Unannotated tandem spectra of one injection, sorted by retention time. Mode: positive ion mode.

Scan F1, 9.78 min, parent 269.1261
154.060 = 6, 167.071 = 13,
168.076 = 8, 169.079 = 4,
170.080 = 5, 181.086 = 7,
182.087 = 7, 183.094 = 8,
192.082 = 10, 193.083 = 7,
194.086 = 8, 195.089 = 7,
196.099 = 19, 197.102 = 4,
207.093 = 14, 208.096 = 7,
210.093 = 9, 221.081 = 12,
222.089 = 6, 223.118 = 20,
224.120 = 5, 234.101 = 4,
235.084 = 7, 236.091 = 20,
250.109 = 4, 251.120 = 20,
252.119 = 5, 269.128 = 100

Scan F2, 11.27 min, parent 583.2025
132.080 = 17, 159.091 = 100,
160.091 = 15, 189.033 = 5,
193.031 = 8, 206.041 = 5,
207.050 = 6, 208.062 = 59,
209.058 = 6, 263.072 = 5,
309.060 = 4, 397.123 = 9,
454.150 = 5, 583.205 = 86

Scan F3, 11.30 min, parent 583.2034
130.064 = 8, 132.080 = 17,
159.091 = 85, 160.091 = 15,
189.036 = 4, 193.036 = 7,
206.047 = 6, 208.060 = 55,
209.058 = 5, 263.067 = 5,
309.104 = 4, 397.125 = 12,
398.131 = 4, 420.113 = 5,
454.144 = 4, 583.205 = 100

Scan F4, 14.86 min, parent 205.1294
178.118 = 15, 179.120 = 3,
196.127 = 3, 205.129 = 100

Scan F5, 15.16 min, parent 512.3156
112.112 = 17, 129.132 = 7,
199.046 = 4, 256.093 = 5,
424.218 = 6, 494.304 = 6,
495.317 = 5, 512.315 = 100

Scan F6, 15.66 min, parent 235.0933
143.086 = 5, 146.070 = 6,
161.092 = 11, 189.091 = 8,
207.105 = 16, 235.095 = 100

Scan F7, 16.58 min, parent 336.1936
91.053 = 1, 95.088 = 1,
130.070 = 1, 132.085 = 2,
141.064 = 1, 146.055 = 1,
172.075 = 2, 188.069 = 2,
200.068 = 57, 201.073 = 6,
212.079 = 1, 214.083 = 8,
215.093 = 2, 226.085 = 4,
228.099 = 5, 240.104 = 1,
242.114 = 2, 254.120 = 4,
266.118 = 1, 268.130 = 1,
280.135 = 2, 336.194 = 100

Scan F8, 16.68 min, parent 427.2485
93.069 = 10, 107.088 = 13,
119.086 = 7, 121.093 = 7,
133.093 = 7, 135.103 = 6,
143.091 = 6, 145.066 = 23,
157.101 = 7, 158.108 = 6,
170.098 = 6, 183.103 = 9,
196.087 = 7, 199.147 = 6,
200.169 = 6, 201.132 = 6,
207.119 = 5, 208.116 = 5,
209.132 = 10, 223.138 = 6,
225.163 = 6, 281.151 = 5,
355.192 = 5, 409.232 = 21,
427.249 = 100

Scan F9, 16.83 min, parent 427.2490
93.068 = 5, 107.081 = 18,
119.085 = 9, 120.093 = 5,
121.100 = 10, 123.079 = 11,
131.086 = 7, 133.101 = 8,
143.084 = 5, 145.094 = 10,
147.111 = 8, 155.091 = 6,
156.086 = 6, 157.098 = 8,
158.106 = 6, 159.111 = 10,
161.133 = 9, 170.098 = 5,
171.115 = 7, 177.126 = 5,
189.121 = 5, 212.134 = 6,
331.190 = 14, 355.192 = 8,
385.242 = 5, 427.247 = 100

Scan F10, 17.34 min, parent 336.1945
91.058 = 1, 95.091 = 1,
130.063 = 2, 132.076 = 1,
146.060 = 2, 158.061 = 1,
172.070 = 1, 182.081 = 1,
184.066 = 1, 188.068 = 2,
198.095 = 1, 200.068 = 55,
201.072 = 7, 202.080 = 1,
210.088 = 1, 214.084 = 8,
215.095 = 1, 226.085 = 4,
227.088 = 1, 228.101 = 3,
238.089 = 1, 240.097 = 2,
242.120 = 1, 252.097 = 1,
254.116 = 4, 266.111 = 1,
280.130 = 1, 336.196 = 100

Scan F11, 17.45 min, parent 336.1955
83.084 = 2, 91.051 = 2,
97.101 = 3, 103.062 = 2,
107.087 = 2, 130.067 = 2,
132.077 = 3, 146.059 = 2,
200.069 = 51, 201.071 = 8,
214.085 = 12, 215.091 = 3,
226.084 = 4, 228.099 = 5,
240.104 = 3, 321.321 = 3,
336.195 = 100

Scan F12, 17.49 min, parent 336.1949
81.071 = 1, 91.051 = 2,
95.087 = 2, 97.098 = 1,
100.071 = 1, 107.085 = 1,
130.066 = 3, 132.079 = 2,
135.114 = 1, 146.055 = 2,
172.071 = 1, 188.070 = 2,
200.069 = 72, 201.073 = 9,
214.085 = 14, 215.088 = 2,
226.085 = 4, 228.100 = 4,
240.099 = 2, 242.114 = 2,
254.117 = 4, 266.110 = 2,
268.116 = 1, 280.133 = 2,
303.305 = 2, 321.316 = 3,
322.312 = 1, 336.196 = 100

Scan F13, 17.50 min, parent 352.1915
93.069 = 4, 116.047 = 6,
185.077 = 4, 200.067 = 20,
201.066 = 4, 212.069 = 11,
213.071 = 5, 224.075 = 4,
226.087 = 7, 230.075 = 7,
266.121 = 10, 278.129 = 4,
279.131 = 4, 306.151 = 4,
321.174 = 8, 352.191 = 100

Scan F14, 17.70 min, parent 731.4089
200.069 = 3, 201.075 = 1,
226.084 = 2, 230.079 = 10,
231.082 = 2, 264.103 = 1,
266.120 = 1, 267.123 = 1,
278.117 = 2, 279.123 = 1,
280.132 = 7, 281.135 = 1,
292.134 = 2, 320.164 = 1,
335.187 = 6, 336.188 = 1,
366.206 = 100, 367.209 = 23,
368.210 = 3

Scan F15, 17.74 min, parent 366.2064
116.049 = 1, 171.065 = 2,
198.055 = 3, 199.061 = 7,
200.069 = 23, 201.074 = 3,
212.069 = 5, 214.084 = 3,
224.072 = 3, 225.077 = 1,
226.084 = 6, 227.088 = 1,
230.079 = 7, 238.085 = 4,
239.091 = 2, 240.099 = 1,
252.104 = 2, 254.116 = 1,
264.101 = 4, 266.116 = 2,
267.123 = 1, 278.116 = 4,
279.122 = 1, 280.133 = 7,
281.137 = 1, 292.135 = 2,
335.187 = 6, 366.206 = 100

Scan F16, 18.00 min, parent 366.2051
116.047 = 2, 184.076 = 2,
198.050 = 3, 199.059 = 10,
200.068 = 25, 201.073 = 4,
212.072 = 6, 213.070 = 2,
214.085 = 4, 224.074 = 3,
225.081 = 2, 226.083 = 11,
228.085 = 2, 230.080 = 9,
231.081 = 2, 238.087 = 3,
240.105 = 2, 252.103 = 3,
264.099 = 6, 265.102 = 2,
266.115 = 3, 267.125 = 2,
278.115 = 4, 279.120 = 2,
280.133 = 7, 292.132 = 2,
335.186 = 5, 366.206 = 100

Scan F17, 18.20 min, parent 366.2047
93.075 = 2, 135.078 = 2,
171.065 = 3, 186.051 = 3,
198.051 = 5, 199.060 = 10,
200.067 = 19, 201.078 = 3,
212.067 = 6, 213.071 = 2,
214.079 = 2, 224.077 = 4,
226.088 = 7, 230.079 = 12,
238.077 = 5, 239.095 = 4,
241.102 = 3, 252.104 = 4,
254.105 = 2, 264.093 = 3,
266.116 = 3, 272.130 = 3,
278.115 = 7, 280.130 = 4,
320.172 = 2, 335.187 = 9,
364.247 = 2, 366.206 = 100

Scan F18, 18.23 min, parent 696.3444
83.051 = 2, 133.094 = 1,
147.114 = 9, 148.116 = 1,
161.130 = 1, 163.015 = 1,
175.019 = 1, 189.163 = 1,
227.045 = 2, 239.043 = 4,
260.991 = 1, 295.103 = 2,
337.023 = 15, 338.028 = 1,
393.085 = 18, 394.083 = 2,
469.117 = 2, 525.180 = 9,
526.183 = 3, 581.240 = 21,
582.239 = 7, 583.258 = 1,
637.307 = 100, 638.309 = 30,
639.312 = 6, 640.307 = 1,
659.291 = 2, 696.345 = 24

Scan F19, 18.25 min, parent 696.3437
83.049 = 2, 147.113 = 6,
148.121 = 1, 189.161 = 1,
239.043 = 4, 260.986 = 2,
295.101 = 1, 337.023 = 15,
338.013 = 2, 393.083 = 10,
394.085 = 2, 411.075 = 1,
469.106 = 1, 525.177 = 10,
526.182 = 1, 581.240 = 15,
582.245 = 6, 583.249 = 1,
637.305 = 100, 638.309 = 37,
639.313 = 7, 659.283 = 2,
696.345 = 27

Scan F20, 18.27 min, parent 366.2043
171.068 = 5, 198.051 = 13,
199.059 = 17, 199.974 = 5,
200.069 = 14, 201.071 = 5,
212.066 = 14, 224.066 = 5,
226.078 = 11, 230.080 = 22,
238.087 = 5, 241.097 = 4,
264.108 = 7, 266.114 = 5,
278.117 = 8, 280.126 = 9,
292.154 = 5, 335.188 = 10,
366.208 = 100

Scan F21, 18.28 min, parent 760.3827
123.090 = 7, 124.086 = 100,
125.077 = 15, 126.067 = 22,
757.481 = 5, 760.385 = 18

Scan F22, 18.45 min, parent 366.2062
199.061 = 6, 200.073 = 23,
201.071 = 9, 212.075 = 7,
214.082 = 5, 224.067 = 8,
226.086 = 12, 230.076 = 9,
238.083 = 5, 252.115 = 5,
265.130 = 4, 266.138 = 5,
278.098 = 7, 280.143 = 6,
292.121 = 4, 335.182 = 4,
366.205 = 100

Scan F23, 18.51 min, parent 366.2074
171.067 = 5, 199.062 = 7,
199.966 = 5, 200.067 = 25,
201.074 = 7, 212.076 = 7,
214.077 = 5, 226.087 = 7,
230.082 = 17, 238.082 = 8,
252.090 = 8, 264.095 = 3,
278.117 = 5, 280.134 = 12,
281.136 = 8, 335.182 = 8,
366.205 = 100

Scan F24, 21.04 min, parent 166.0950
83.061 = 11, 107.059 = 6,
124.087 = 100, 125.084 = 16,
166.093 = 49

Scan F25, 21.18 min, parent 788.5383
123.095 = 14, 124.089 = 29,
125.079 = 100, 126.074 = 13,
127.092 = 5, 495.287 = 9,
551.341 = 5, 663.461 = 10,
664.460 = 7, 786.546 = 6,
788.539 = 13

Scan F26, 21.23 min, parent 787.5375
123.093 = 14, 124.088 = 36,
125.079 = 100, 126.068 = 22,
551.324 = 4, 607.397 = 5,
663.454 = 14, 664.462 = 6,
787.534 = 14

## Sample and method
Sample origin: Penicillium sp.
Treatment: EGCG bioconversion by fungus
Medium: potato dextrose agar
Title: 15 fungal isolates bioconversion EGCG
